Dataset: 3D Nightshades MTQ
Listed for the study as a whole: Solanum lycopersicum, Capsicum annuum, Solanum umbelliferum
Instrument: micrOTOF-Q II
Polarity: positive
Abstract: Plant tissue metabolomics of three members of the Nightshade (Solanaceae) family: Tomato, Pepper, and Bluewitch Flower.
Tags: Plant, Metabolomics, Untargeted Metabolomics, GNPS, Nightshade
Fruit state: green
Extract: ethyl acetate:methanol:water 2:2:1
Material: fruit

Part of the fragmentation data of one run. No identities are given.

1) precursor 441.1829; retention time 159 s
289.0551  12.1 | 355.1715  26.9 | 379.1694  6.1 | 397.1819  100.0 | 398.1852  20.4 | 399.1894  6.3
439.2264  12.4

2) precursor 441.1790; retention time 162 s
287.0374  4.3 | 289.0538  18.2 | 355.1730  27.6 | 356.1771  4.9 | 397.1809  100.0 | 398.1861  28.2
399.1928  4.9 | 439.2259  9.9 | 441.1726  99.7

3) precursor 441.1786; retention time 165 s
243.0461  9.6 | 245.0605  4.9 | 271.0416  5.1 | 287.0367  22.5 | 289.0518  21.4 | 355.1736  26.3
397.1824  98.6 | 398.1841  24.2 | 439.2357  5.7 | 441.1769  100.0

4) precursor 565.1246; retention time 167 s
145.1038  12.0 | 251.1530  5.5 | 253.1871  6.2 | 297.2113  4.2 | 299.1968  4.6 | 317.0657  100.0
318.0717  17.0 | 350.2462  4.9 | 367.1844  4.9 | 451.2422  5.7

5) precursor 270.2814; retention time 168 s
98.9727  5.5 | 105.0678  10.6 | 107.0824  4.8 | 131.0871  4.9 | 132.0794  4.0 | 144.0921  5.2
145.0962  5.9 | 157.1005  6.6 | 169.0965  4.3 | 270.2786  100.0

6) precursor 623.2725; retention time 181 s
289.0544  34.3 | 331.9514  18.3 | 357.2050  25.1 | 393.9713  24.0 | 455.9883  19.5 | 475.9914  24.5
477.9878  46.2 | 540.0052  100.0 | 558.0167  34.9 | 623.2672  41.0

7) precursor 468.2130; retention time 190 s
119.0820  3.6 | 203.1704  2.7 | 263.1635  3.1 | 271.1341  3.5 | 288.1447  4.8 | 306.1498  7.2
432.1859  5.8 | 450.1961  34.3 | 451.1999  7.4 | 468.2068  100.0

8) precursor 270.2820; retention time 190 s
105.0682  13.7 | 107.0832  15.1 | 121.1009  10.7 | 131.0811  11.5 | 133.1002  18.0 | 145.1052  10.0
159.1140  8.2 | 185.1321  9.8 | 187.1527  13.4 | 270.2791  100.0

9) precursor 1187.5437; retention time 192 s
127.0378  96.4 | 129.0533  47.9 | 145.0476  47.0 | 213.0387  43.0 | 231.0497  90.7 | 249.0608  76.3
271.2419  100.0 | 309.1150  41.0 | 341.0865  63.4 | 359.0987  38.0

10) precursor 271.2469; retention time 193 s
93.0666  91.7 | 95.0856  54.1 | 105.0682  75.0 | 107.0870  75.0 | 119.0890  72.9 | 145.1036  62.5
160.1079  40.6 | 213.1582  47.9 | 215.1700  54.1 | 269.2297  100.0

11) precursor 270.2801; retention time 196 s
91.0523  11.7 | 93.0700  11.7 | 107.0812  25.8 | 121.0997  17.7 | 133.0969  21.1 | 135.1149  14.3
145.1025  20.3 | 147.1128  12.4 | 215.1895  10.7 | 270.2765  100.0

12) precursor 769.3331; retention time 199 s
287.0380  37.4 | 289.0521  100.0 | 407.1164  30.0 | 451.0961  33.5 | 503.2607  74.4 | 505.2754  68.5
607.2631  26.5 | 725.3389  33.9 | 726.3441  31.7 | 769.3248  87.3

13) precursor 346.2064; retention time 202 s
95.0819  33.1 | 105.0329  17.9 | 122.0952  53.6 | 224.1632  100.0 | 244.1373  39.1 | 262.1403  25.2
277.2206  41.1 | 283.1245  24.5 | 327.2453  31.8

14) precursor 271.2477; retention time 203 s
93.0663  67.8 | 95.0893  77.4 | 105.0710  59.5 | 107.0844  60.7 | 109.1002  100.0 | 119.0828  81.0
147.1130  56.0 | 161.1301  67.8 | 173.1373  76.2 | 229.1926  66.7

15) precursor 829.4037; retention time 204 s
137.0703  7.2 | 250.1564  100.0 | 251.1571  13.2 | 310.1897  13.5 | 312.2058  4.7 | 338.1856  15.5

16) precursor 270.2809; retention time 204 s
105.0645  6.2 | 109.1003  6.7 | 119.0842  10.6 | 129.0708  5.8 | 131.0871  4.8 | 143.0840  4.0
145.1008  4.7 | 149.1319  5.2 | 227.1937  5.2 | 270.2779  100.0

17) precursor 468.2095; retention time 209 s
107.0852  25.2 | 121.0977  39.0 | 201.0051  55.6 | 219.0210  33.1 | 237.0283  33.7 | 261.0296  84.2
279.0378  83.9 | 303.2313  24.0 | 450.1976  30.0 | 468.2064  100.0

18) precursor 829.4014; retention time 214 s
120.0790  11.4 | 250.1551  100.0 | 251.1577  17.1 | 289.0586  13.5 | 306.1550  10.7 | 309.1263  9.9
310.1838  24.2 | 312.2094  17.1 | 338.1849  28.1 | 356.1944  10.7

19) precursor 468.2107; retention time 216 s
209.1314  26.2 | 213.1622  24.3 | 227.1485  20.1 | 319.2388  40.4 | 337.2517  67.9 | 338.2538  18.5
412.2816  100.0 | 413.2849  24.7 | 450.1978  16.8 | 468.2044  73.3

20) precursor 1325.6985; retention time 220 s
187.1450  37.3 | 243.0879  29.5 | 253.1915  37.6 | 271.2103  29.1 | 281.1916  38.1 | 297.1836  36.6
299.1992  65.7 | 409.2349  38.6 | 427.2454  57.7 | 445.2566  100.0

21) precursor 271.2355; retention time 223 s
105.0683  81.5 | 107.0809  100.0 | 109.0999  67.9 | 119.0851  63.0 | 135.1147  67.9 | 159.1180  51.8
161.1373  46.9 | 163.1539  69.2 | 187.1526  55.5 | 215.1770  69.2

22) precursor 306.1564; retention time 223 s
84.0781  8.5 | 93.0665  9.0 | 105.0683  5.3 | 144.1038  23.1 | 288.1473  20.7 | 306.1524  100.0

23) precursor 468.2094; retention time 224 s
93.0726  3.4 | 144.0996  6.1 | 270.1414  2.8 | 270.2797  8.1 | 288.1478  5.5 | 306.1522  11.7
432.1844  7.1 | 450.1947  23.7 | 451.2012  8.0 | 468.2061  100.0

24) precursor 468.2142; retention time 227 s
144.0986  100.0 | 253.1257  13.4 | 270.1324  10.0 | 288.1524  28.6 | 289.1374  14.6 | 306.1508  58.9
351.2042  10.0 | 432.1841  23.7 | 450.1999  44.1 | 451.1956  22.5

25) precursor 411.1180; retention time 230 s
87.0064  7.0 | 99.0437  12.6 | 105.0129  13.2 | 109.0263  10.8 | 127.0375  39.1 | 129.0184  10.8
159.0246  15.1 | 231.0473  10.2 | 232.0520  9.3 | 409.2515  100.0

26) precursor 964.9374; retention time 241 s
321.0502  16.8 | 389.0404  14.6 | 431.2809  18.2 | 451.1024  35.6 | 467.0681  44.4 | 537.1055  30.3
621.2859  18.0 | 747.3594  18.0 | 747.8625  15.0 | 964.9243  100.0

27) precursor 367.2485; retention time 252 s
108.0861  4.5 | 145.0192  4.5 | 301.0895  5.2 | 332.2807  5.6 | 349.3268  7.9 | 350.3072  7.1
351.3304  5.0 | 365.1006  9.0 | 365.2284  100.0

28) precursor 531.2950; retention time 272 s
365.2317  73.4 | 366.2292  20.4 | 367.2436  19.9 | 368.2455  12.4 | 529.2769  100.0 | 531.2945  26.2

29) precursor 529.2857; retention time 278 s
365.2290  100.0 | 366.2309  19.9

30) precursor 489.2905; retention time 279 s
107.0826  4.7 | 119.0513  5.1 | 121.1002  8.2 | 135.1165  4.2 | 145.1038  6.0 | 147.0437  100.0
148.0450  22.2 | 165.0538  15.6 | 233.1862  7.2 | 325.2373  24.2

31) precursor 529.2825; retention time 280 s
365.2304  74.7 | 366.2314  13.8 | 529.2773  100.0

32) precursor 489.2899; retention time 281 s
95.0837  7.2 | 119.0533  6.5 | 121.1028  9.0 | 135.1129  6.1 | 147.0431  100.0 | 148.0477  7.2
165.0579  10.7 | 251.2051  5.3 | 325.2390  43.7 | 326.2380  8.0

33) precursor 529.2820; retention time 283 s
365.2290  69.2 | 366.2329  15.8 | 529.2762  100.0

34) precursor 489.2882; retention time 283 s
95.0820  4.7 | 119.0485  11.8 | 121.1020  6.3 | 135.1161  7.8 | 147.0442  100.0 | 148.0504  4.2
165.0549  9.3 | 215.1767  4.2 | 325.2389  34.0 | 326.2414  11.6

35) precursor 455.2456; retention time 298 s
119.0695  2.1 | 147.0413  2.9 | 157.1064  2.6 | 291.1936  48.4 | 292.1988  14.5 | 313.2586  2.6
325.1663  3.3 | 411.2603  2.9 | 455.2455  100.0

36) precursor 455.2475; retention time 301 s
291.1932  53.0 | 292.1988  12.8 | 293.2008  2.9 | 307.1495  2.5 | 316.2837  3.0 | 325.1657  6.2
455.2430  100.0

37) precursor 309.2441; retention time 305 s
91.0548  4.1 | 117.0670  4.0 | 121.0652  4.2 | 270.2764  8.8 | 275.2018  13.1 | 293.2118  100.0
294.2143  16.7

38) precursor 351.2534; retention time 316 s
148.0770  4.0 | 349.2321  14.5 | 351.2492  100.0

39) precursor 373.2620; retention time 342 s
137.0582  10.5 | 371.2754  100.0

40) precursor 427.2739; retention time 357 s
95.0819  6.4 | 97.0265  100.0 | 109.0273  7.2 | 109.1047  6.3 | 112.9963  7.2 | 123.1155  10.2
127.0386  35.0 | 135.1156  7.5 | 149.1349  5.5 | 313.2787  18.1

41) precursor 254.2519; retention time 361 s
97.1021  5.3 | 156.1756  5.6 | 212.2373  100.0 | 213.2388  11.7 | 254.2480  15.3

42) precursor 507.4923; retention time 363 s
212.2364  52.4 | 254.2496  100.0 | 255.1599  5.7 | 255.2539  11.2 | 256.2630  38.0 | 313.2003  6.0
487.5884  4.9

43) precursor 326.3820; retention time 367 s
136.0355  0.6 | 137.0486  0.5 | 184.2023  2.0 | 185.2111  0.6 | 186.2234  10.6 | 187.2215  2.4
326.3792  100.0

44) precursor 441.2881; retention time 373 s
95.0831  20.8 | 97.0275  100.0 | 109.0265  8.4 | 111.1149  10.1 | 121.0993  10.1 | 127.0382  32.4
135.1185  10.1 | 237.2186  26.7 | 238.2202  7.3 | 327.2865  16.7

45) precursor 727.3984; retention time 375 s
121.0990  8.4 | 147.0429  13.3 | 167.0341  7.9 | 277.2113  12.2 | 287.1073  21.6 | 413.1401  7.2
463.2665  41.7 | 464.2727  15.0 | 481.2744  100.0 | 482.2778  32.7

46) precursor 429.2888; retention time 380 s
95.0847  4.6 | 97.0274  100.0 | 98.0293  10.5 | 109.0264  4.7 | 109.0987  5.7 | 123.1160  4.4
127.0397  20.5

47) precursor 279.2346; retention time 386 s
91.0497  10.6 | 93.0675  13.6 | 95.0836  100.0 | 96.0880  9.2 | 109.1004  45.3 | 119.0892  10.5
121.0994  10.5 | 123.1173  13.0 | 145.0958  12.0 | 149.1215  9.7

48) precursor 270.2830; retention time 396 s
230.1479  100.0

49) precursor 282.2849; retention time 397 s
240.2684  100.0 | 241.2722  14.2

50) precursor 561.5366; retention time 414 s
292.2597  100.0 | 293.2655  25.3 | 559.3949  9.9

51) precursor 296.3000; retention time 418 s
254.2851  100.0 | 255.2887  15.8

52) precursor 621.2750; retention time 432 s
474.4935  8.9 | 475.5016  8.6 | 533.5778  20.4 | 534.5835  8.6 | 540.3351  24.5 | 558.3524  9.5
561.5900  100.0 | 562.5923  38.3 | 593.6366  37.1 | 594.6348  16.5

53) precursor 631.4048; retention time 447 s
95.0835  7.0 | 112.9987  7.9 | 123.1150  9.9 | 147.1180  9.3 | 169.0250  10.3 | 263.2337  6.5
337.2779  10.4 | 519.4021  100.0 | 520.4114  22.5 | 521.4141  6.5

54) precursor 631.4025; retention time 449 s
95.0835  14.2 | 107.0829  12.4 | 109.0960  7.5 | 112.9988  7.6 | 135.1152  8.5 | 257.1725  6.4
263.2385  8.3 | 337.2719  7.7 | 519.4036  100.0 | 520.4107  28.2

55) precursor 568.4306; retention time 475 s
119.0851  100.0 | 133.0997  86.1 | 145.1004  87.4 | 157.1014  82.3 | 159.1149  58.5 | 173.1311  59.8
183.1167  62.1 | 197.1332  75.2 | 209.1324  75.6 | 476.3637  91.1

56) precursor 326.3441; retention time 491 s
196.9671  3.3 | 326.3410  100.0

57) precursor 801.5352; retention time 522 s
243.0812  7.5 | 245.2243  2.6 | 337.2656  10.4 | 521.3015  43.6 | 522.3076  25.3 | 523.3047  3.8
801.5432  100.0

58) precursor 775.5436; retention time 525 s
267.2622  8.0 | 313.2684  10.6 | 335.2562  8.3 | 497.2990  62.9 | 498.3086  18.3 | 519.2834  100.0
520.2902  33.5 | 603.5278  23.2 | 604.5300  13.1 | 605.5533  8.0

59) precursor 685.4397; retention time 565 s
496.2607  1.1 | 685.4407  100.0

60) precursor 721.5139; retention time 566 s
383.1464  17.8 | 439.2087  18.2 | 495.2672  100.0 | 496.2770  20.2 | 497.2760  7.3 | 551.3278  84.6
552.3329  17.7 | 607.3978  26.6 | 608.3951  11.1 | 685.4464  9.8

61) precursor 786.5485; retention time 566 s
123.0926  11.7 | 124.0867  100.0 | 125.0852  12.5 | 439.2051  4.9 | 495.2656  16.2 | 496.2709  6.8
551.3275  17.2 | 552.3337  4.2 | 607.3937  8.4

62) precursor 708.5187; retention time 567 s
439.2093  24.0 | 495.2672  100.0 | 496.2763  34.4 | 551.3312  84.0 | 552.3329  53.2 | 553.3412  13.6
576.5047  13.3 | 607.3900  56.7 | 608.3974  31.6 | 664.4700  13.1

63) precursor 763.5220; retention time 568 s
101.0701  100.0 | 102.0748  9.5 | 102.1283  10.7 | 551.3359  9.1 | 651.4570  10.5 | 653.5349  4.6

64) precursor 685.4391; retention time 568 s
575.5272  3.8 | 685.4431  100.0

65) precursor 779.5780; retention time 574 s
243.0850  3.2 | 313.2758  2.7 | 339.2886  7.8 | 497.3066  23.9 | 498.3176  4.7 | 523.3239  31.5
524.3268  5.5 | 525.3380  2.6 | 665.4756  3.9 | 779.5682  100.0

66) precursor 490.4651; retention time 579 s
490.4641  100.0

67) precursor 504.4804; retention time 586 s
460.4573  4.3 | 501.3399  2.0 | 504.4793  100.0

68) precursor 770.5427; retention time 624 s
119.0875  11.6 | 135.1229  9.4 | 263.2351  25.2 | 337.2826  17.9 | 597.4940  30.8 | 598.4933  21.4
599.5038  100.0 | 600.5091  21.4 | 601.5124  20.2 | 603.5406  15.5

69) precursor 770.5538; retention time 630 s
95.0828  23.0 | 109.0978  12.5 | 161.1284  11.7 | 263.2418  20.8 | 337.2762  12.5 | 597.4933  19.6
598.5015  21.9 | 599.5089  100.0 | 600.5148  34.2 | 601.5209  14.3

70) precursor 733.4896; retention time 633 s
107.0870  21.9 | 134.9837  41.7 | 263.2388  24.4 | 453.2375  32.3 | 599.5080  88.8 | 600.5207  42.3
601.5192  23.0 | 621.4900  100.0 | 622.4927  54.2 | 623.5024  39.2

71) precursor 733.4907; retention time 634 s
93.0675  13.3 | 134.9807  29.6 | 453.2451  35.5 | 599.5097  69.8 | 600.5121  39.3 | 601.5135  15.1
621.4863  100.0 | 622.4946  52.8 | 623.4982  15.5 | 733.4888  16.5

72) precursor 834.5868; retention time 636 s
123.0920  17.7 | 124.0856  100.0 | 125.0860  8.0 | 599.5082  20.3 | 600.5131  7.1 | 601.5105  4.7

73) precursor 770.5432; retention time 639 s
123.1141  6.5 | 133.1006  7.0 | 263.2370  28.7 | 319.2555  6.0 | 335.2510  5.7 | 337.2775  10.2
599.5074  100.0 | 600.5126  50.2 | 601.5247  10.9 | 603.5447  6.8

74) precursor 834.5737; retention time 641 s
123.0942  18.1 | 124.0854  100.0 | 125.0811  8.4 | 599.5003  14.2 | 600.5068  9.8

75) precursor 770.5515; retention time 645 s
105.0660  9.0 | 121.0946  11.4 | 169.0225  9.8 | 263.2385  25.9 | 337.2766  15.7 | 338.2704  13.2
567.3084  8.1 | 599.5039  100.0 | 600.5090  52.0 | 601.5045  8.6

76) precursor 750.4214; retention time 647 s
147.1076  4.6 | 403.2340  4.5 | 693.3383  6.7 | 709.3865  100.0 | 710.3812  43.8 | 711.3796  46.3
712.3894  12.9

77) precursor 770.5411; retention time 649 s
119.0855  5.5 | 245.2418  10.6 | 263.2454  11.0 | 320.2637  7.6 | 337.2772  10.6 | 338.2808  9.8
599.5046  100.0 | 600.5049  51.8 | 601.5104  17.4 | 603.5554  5.7

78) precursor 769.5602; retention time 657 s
95.0838  8.8 | 109.0984  9.4 | 245.2197  9.9 | 263.2386  21.4 | 264.2300  6.9 | 319.2660  11.1
337.2677  18.9 | 599.4931  100.0 | 600.5024  35.7 | 601.4984  7.8

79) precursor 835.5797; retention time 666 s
123.0919  18.3 | 124.0868  100.0 | 125.0858  15.0 | 230.0784  4.3 | 599.4927  11.1
